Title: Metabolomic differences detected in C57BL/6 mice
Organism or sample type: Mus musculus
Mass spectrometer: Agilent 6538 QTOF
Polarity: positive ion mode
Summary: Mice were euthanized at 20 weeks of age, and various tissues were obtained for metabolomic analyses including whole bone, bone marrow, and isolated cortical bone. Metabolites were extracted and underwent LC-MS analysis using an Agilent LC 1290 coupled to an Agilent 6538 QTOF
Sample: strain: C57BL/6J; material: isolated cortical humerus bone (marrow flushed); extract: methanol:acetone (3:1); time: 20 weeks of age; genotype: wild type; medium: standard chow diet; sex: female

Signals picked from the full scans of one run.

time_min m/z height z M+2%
9.22 226.152 2.0e3 - -
9.24 221.015 5.0e3 - -
9.24 186.105 2.1e3 - -
9.24 359.045 1.5e3 - -
9.26 184.070 5.0e3 - -
9.26 111.943 3.7e3 - -
9.26 111.513 3.4e3 - -
9.26 342.058 1.8e3 - -
9.29 296.062 1.5e3 - -
9.31 135.923 3.4e3 - -
9.35 158.946 1.7e3 - -
9.38 166.128 2.4e3 - -
9.40 204.889 2.7e3 - -
9.40 295.188 1.4e3 - -
9.42 220.880 2.3e3 - -
9.45 215.119 1.8e3 - -
9.45 285.271 1.7e3 - -
9.45 186.100 1.7e3 - -
9.45 213.881 1.5e3 - -
9.47 175.915 2.9e3 - -
9.49 178.889 1.4e3 - -
9.49 158.959 1.4e3 - -
9.49 198.125 1.4e3 - -
9.51 194.932 1.5e3 - -
9.54 126.965 5.2e3 - -
9.54 226.158 1.7e3 - -
9.58 115.956 4.1e3 - -
9.58 139.104 2.0e3 - -
9.58 895.069 1.6e3 - -
9.60 108.961 4.4e3 - -
9.60 161.981 1.5e3 - -
9.63 116.069 1.9e3 - -
9.65 108.957 4.2e3 - -
9.76 166.133 1.9e3 - -
9.76 186.105 1.4e3 - -
9.79 107.070 1.6e3 - -
9.81 126.961 4.3e3 - -
9.88 193.928 2.1e3 - -
9.88 172.861 1.9e3 - -
9.88 186.100 1.4e3 - -
